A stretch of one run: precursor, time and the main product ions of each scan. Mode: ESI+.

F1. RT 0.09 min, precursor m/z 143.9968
{"ms2": [[56.965,13],[60.987,12],[62.930,11],[71.952,13],[78.997,16],[83.930,23],[84.938,24],[84.960,999],[97.008,112],[102.013,15],[102.948,54],[102.970,133],[103.956,16],[119.951,18],[120.024,309],[120.965,12],[120.981,42],[121.966,145],[122.019,378],[125.964,14],[126.955,14]]}

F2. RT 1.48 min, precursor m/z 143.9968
{"ms2": [[56.965,18],[62.929,15],[78.997,18],[84.960,999],[97.008,181],[102.013,24],[102.970,159],[117.070,13],[120.024,431],[120.981,58],[121.026,15],[121.966,131],[122.019,396],[126.956,12]]}

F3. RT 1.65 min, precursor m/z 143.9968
{"ms2": [[56.965,11],[62.929,17],[78.997,18],[84.960,999],[97.008,131],[102.013,49],[102.948,11],[102.970,169],[103.955,12],[104.009,12],[120.023,393],[120.981,56],[121.966,160],[122.019,468],[125.986,12],[138.169,11]]}

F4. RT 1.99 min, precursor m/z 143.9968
{"ms2": [[60.958,14],[60.987,12],[61.928,11],[62.929,27],[78.997,23],[84.960,999],[97.008,148],[102.013,82],[102.948,14],[102.970,196],[103.955,20],[120.024,474],[120.981,77],[121.027,14],[121.966,250],[122.019,525]]}

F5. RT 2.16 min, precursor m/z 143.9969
{"ms2": [[56.965,27],[60.958,12],[60.987,11],[62.929,46],[72.081,28],[78.997,42],[84.960,999],[86.096,21],[97.008,179],[102.013,60],[102.970,167],[103.956,49],[118.856,11],[119.952,13],[120.024,558],[120.965,13],[120.981,68],[121.027,12],[121.966,328],[122.019,586]]}

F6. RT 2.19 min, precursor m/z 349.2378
{"ms2": [[65.038,55],[86.097,87],[120.877,67],[122.879,60],[147.118,105],[152.038,114],[187.111,73],[201.127,76],[245.878,57],[283.207,130],[295.205,70],[313.214,71],[321.785,77],[349.237,999]]}

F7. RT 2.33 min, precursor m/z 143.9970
{"ms2": [[62.929,67],[65.887,12],[72.081,15],[78.997,61],[84.960,999],[86.097,56],[97.008,227],[98.060,14],[101.952,13],[102.013,61],[102.970,176],[103.956,62],[104.008,18],[116.049,26],[120.024,750],[120.981,54],[121.966,432],[122.019,679],[134.013,15]]}

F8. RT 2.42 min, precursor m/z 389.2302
{"ms2": [[86.097,133],[147.057,61],[389.231,999]]}

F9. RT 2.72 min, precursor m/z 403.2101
{"ms2": [[61.048,51],[70.065,77],[72.081,100],[86.097,106],[129.102,72],[187.042,69],[298.064,69],[325.310,61],[403.209,999]]}

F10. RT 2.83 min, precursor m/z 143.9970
{"ms2": [[56.965,18],[60.958,29],[62.930,126],[78.997,86],[79.018,34],[84.960,999],[97.008,283],[102.013,68],[102.970,197],[103.956,101],[120.024,842],[120.981,61],[121.966,827],[122.019,981]]}

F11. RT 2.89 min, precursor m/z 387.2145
{"ms2": [[56.908,50],[63.081,47],[70.066,66],[86.096,117],[91.909,54],[154.941,63],[387.212,999]]}

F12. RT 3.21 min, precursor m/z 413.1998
{"ms2": [[57.035,97],[63.081,92],[86.096,149],[102.103,94],[172.062,107],[177.127,93],[182.118,160],[182.171,103],[191.878,116],[267.212,158],[279.213,131],[333.244,140],[413.199,999]]}

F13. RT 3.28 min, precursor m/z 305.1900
{"ms2": [[52.076,14],[55.966,15],[60.915,17],[95.086,42],[108.081,41],[124.075,18],[133.873,18],[138.091,134],[146.028,27],[149.097,18],[166.086,142],[176.925,17],[180.102,999],[181.105,74],[228.106,20],[245.165,77],[288.125,21]]}

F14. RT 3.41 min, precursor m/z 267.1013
{"ms2": [[99.083,47],[107.049,90],[173.060,64],[196.898,52],[207.081,92],[216.940,51],[221.096,398],[225.090,422],[249.091,436],[249.148,76],[267.097,999]]}

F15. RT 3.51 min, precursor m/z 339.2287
{"ms2": [[77.054,60],[84.116,62],[139.123,104],[230.083,60],[239.175,133],[339.227,999]]}

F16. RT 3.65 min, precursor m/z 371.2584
{"ms2": [[81.070,124],[93.070,55],[95.086,138],[97.065,77],[105.070,58],[107.086,61],[119.086,89],[123.081,206],[145.102,82],[151.111,66],[157.102,225],[159.117,217],[175.113,60],[185.133,98],[199.149,86],[211.149,114],[229.161,72],[243.139,72],[245.156,69],[302.687,53],[317.225,77],[323.872,54],[335.239,248],[336.135,55],[353.246,999],[354.254,74]]}

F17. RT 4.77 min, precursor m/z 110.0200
{"ms2": [[55.055,12],[67.055,148],[68.029,10],[69.045,47],[72.937,26],[77.999,153],[81.070,41],[83.060,17],[87.004,999],[88.005,14],[90.948,18],[93.045,11],[96.009,114]]}

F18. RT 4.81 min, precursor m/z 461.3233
{"ms2": [[75.027,315],[92.053,53],[95.085,47],[209.132,44],[293.295,46],[317.227,55],[335.239,82],[432.911,49],[461.324,999]]}

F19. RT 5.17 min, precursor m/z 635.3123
{"ms2": [[61.031,59],[186.145,72],[224.059,128],[254.097,73],[331.134,121],[349.143,999],[350.145,77],[364.796,88],[367.154,307],[456.218,77],[525.255,70]]}

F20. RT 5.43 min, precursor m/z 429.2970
{"ms2": [[90.948,52],[95.085,95],[107.086,127],[109.101,62],[109.984,52],[133.101,109],[145.100,62],[147.116,95],[159.117,59],[161.051,53],[175.148,65],[287.200,56],[309.871,55],[429.296,999]]}

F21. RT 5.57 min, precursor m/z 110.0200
{"ms2": [[67.054,43],[69.045,27],[72.937,33],[77.999,110],[86.006,21],[87.004,999],[88.004,26],[90.948,26],[96.009,57]]}

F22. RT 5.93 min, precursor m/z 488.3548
{"ms2": [[75.027,999],[84.062,432],[148.811,426]]}

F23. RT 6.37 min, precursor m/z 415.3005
{"ms2": [[74.978,11],[115.036,398],[145.101,15],[397.308,26],[415.303,999]]}

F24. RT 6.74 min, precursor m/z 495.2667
{"ms2": [[151.930,66],[163.916,67],[216.975,71],[332.363,71],[411.198,117],[413.216,265],[425.110,66],[429.211,99],[431.224,999],[449.235,927]]}

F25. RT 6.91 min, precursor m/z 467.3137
{"ms2": [[107.948,57],[126.023,108],[218.218,61],[223.127,56],[223.152,56],[271.825,62],[317.243,66],[432.676,68],[467.312,999]]}

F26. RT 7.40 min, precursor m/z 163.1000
{"ms2": [[62.912,23],[71.930,34],[71.940,28],[72.937,289],[90.948,115],[100.025,107],[112.966,36],[113.964,978],[122.071,50],[123.079,42],[131.974,369],[163.098,999]]}

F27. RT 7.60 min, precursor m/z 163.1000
{"ms2": [[56.008,20],[72.937,269],[76.954,24],[82.029,22],[90.011,28],[90.948,61],[100.025,50],[105.034,40],[112.967,29],[113.964,861],[121.077,34],[121.102,23],[122.071,59],[123.079,29],[131.974,360],[140.973,60],[163.098,999]]}

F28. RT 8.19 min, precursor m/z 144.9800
{"ms2": [[62.929,202],[103.956,142],[120.965,14],[121.966,999],[144.982,44]]}

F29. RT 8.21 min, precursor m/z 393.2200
{"ms2": [[61.075,25],[65.999,27],[74.059,32],[148.995,36],[216.899,38],[300.991,37],[307.135,233],[309.149,287],[311.167,217],[325.146,48],[327.162,80],[329.177,999],[330.179,145],[347.189,362],[348.193,41]]}

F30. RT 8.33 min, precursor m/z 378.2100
{"ms2": [[69.035,48],[90.948,52],[289.938,57],[335.166,545],[336.171,70],[337.182,999],[338.188,80],[353.178,69],[355.192,597]]}

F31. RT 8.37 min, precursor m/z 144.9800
{"ms2": [[62.929,194],[103.955,145],[120.965,15],[121.966,999],[144.982,40]]}

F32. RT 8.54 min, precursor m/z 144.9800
{"ms2": [[62.929,189],[103.956,123],[121.966,999],[122.970,14],[144.982,48]]}

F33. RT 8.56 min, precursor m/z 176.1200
{"ms2": [[59.937,46],[81.984,46],[94.065,63],[117.127,56],[135.044,94],[135.091,82],[136.087,53],[153.937,107],[169.995,58],[176.118,999]]}

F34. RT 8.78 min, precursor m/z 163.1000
{"ms2": [[71.930,21],[72.937,195],[90.948,32],[112.966,13],[113.964,561],[121.076,23],[122.062,14],[122.071,91],[123.079,59],[123.092,18],[131.974,236],[136.087,17],[140.972,23],[154.990,16],[163.098,999]]}

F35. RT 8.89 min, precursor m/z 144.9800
{"ms2": [[62.929,196],[80.940,12],[103.956,137],[120.965,16],[121.966,999],[144.982,46]]}

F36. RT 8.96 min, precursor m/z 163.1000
{"ms2": [[55.935,15],[71.930,13],[72.937,182],[82.065,19],[90.948,51],[94.065,13],[95.061,16],[99.934,15],[105.033,20],[110.931,13],[113.964,613],[121.075,24],[122.071,106],[123.079,56],[123.092,19],[131.974,192],[135.091,20],[136.086,28],[146.071,18],[147.092,21],[154.990,28],[163.098,999]]}

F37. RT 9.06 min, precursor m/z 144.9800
{"ms2": [[62.929,200],[103.956,128],[120.965,25],[121.966,999],[144.982,44]]}

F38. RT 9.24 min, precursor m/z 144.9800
{"ms2": [[62.930,201],[103.956,143],[120.965,24],[121.966,999],[144.982,43]]}

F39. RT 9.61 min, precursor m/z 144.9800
{"ms2": [[62.929,211],[103.956,125],[120.965,25],[121.966,999],[144.982,44]]}

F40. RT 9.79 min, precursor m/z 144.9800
{"ms2": [[62.929,190],[103.956,125],[120.965,18],[121.966,999],[144.982,39]]}

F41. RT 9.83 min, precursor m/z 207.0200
{"ms2": [[104.849,10],[115.964,999],[116.972,18],[132.163,12],[133.975,281],[138.980,23],[156.991,23],[165.991,66],[184.002,100]]}

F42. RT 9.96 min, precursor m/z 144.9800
{"ms2": [[62.929,191],[103.956,139],[121.966,999],[144.982,40]]}

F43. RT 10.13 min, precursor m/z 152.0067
{"ms2": [[81.970,200],[88.004,999],[97.009,392],[135.055,254],[146.191,243]]}

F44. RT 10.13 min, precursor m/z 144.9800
{"ms2": [[62.929,146],[103.955,121],[121.966,999],[144.982,41]]}

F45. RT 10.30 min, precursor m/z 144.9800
{"ms2": [[62.929,173],[103.956,144],[120.965,12],[121.966,999],[144.982,41]]}

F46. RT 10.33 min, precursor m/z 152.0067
{"ms2": [[68.050,199],[88.004,999],[89.002,265],[97.010,733],[109.076,133],[111.002,136],[111.020,109]]}

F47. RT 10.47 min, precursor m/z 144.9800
{"ms2": [[62.929,171],[67.030,10],[103.956,151],[120.965,23],[121.966,999],[144.983,15]]}

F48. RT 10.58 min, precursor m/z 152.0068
{"ms2": [[77.010,73],[88.004,999],[97.010,461],[98.007,74],[115.964,133],[133.975,92]]}

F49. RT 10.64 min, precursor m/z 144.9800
{"ms2": [[62.929,185],[103.955,186],[121.966,999],[144.982,67]]}

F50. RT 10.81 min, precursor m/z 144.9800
{"ms2": [[62.929,142],[103.956,131],[121.966,999],[144.982,45]]}

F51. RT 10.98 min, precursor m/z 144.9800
{"ms2": [[62.929,165],[103.956,114],[121.966,999],[144.982,44]]}

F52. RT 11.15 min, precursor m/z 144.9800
{"ms2": [[62.929,204],[103.956,148],[121.966,999],[122.970,10],[144.983,44]]}

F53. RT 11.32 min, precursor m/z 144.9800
{"ms2": [[62.929,216],[80.940,16],[103.956,127],[121.966,999],[144.982,55]]}

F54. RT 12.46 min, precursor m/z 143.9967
{"ms2": [[62.929,50],[71.952,10],[78.997,39],[83.930,15],[84.938,18],[84.960,999],[97.008,154],[102.013,19],[102.948,36],[102.970,162],[103.955,32],[104.008,12],[119.951,11],[120.024,382],[120.965,15],[120.981,38],[121.966,282],[122.019,531],[125.964,13],[126.955,42]]}

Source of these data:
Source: Rattus norvegicus
Mass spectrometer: Q Exactive
Sample: method: C18 reverse phase, positive mode, Q Exactive; setting: site NY; material: cecum; extract: 50% MeOH
Dataset: CMI - SEED - Cecum Metabolomics
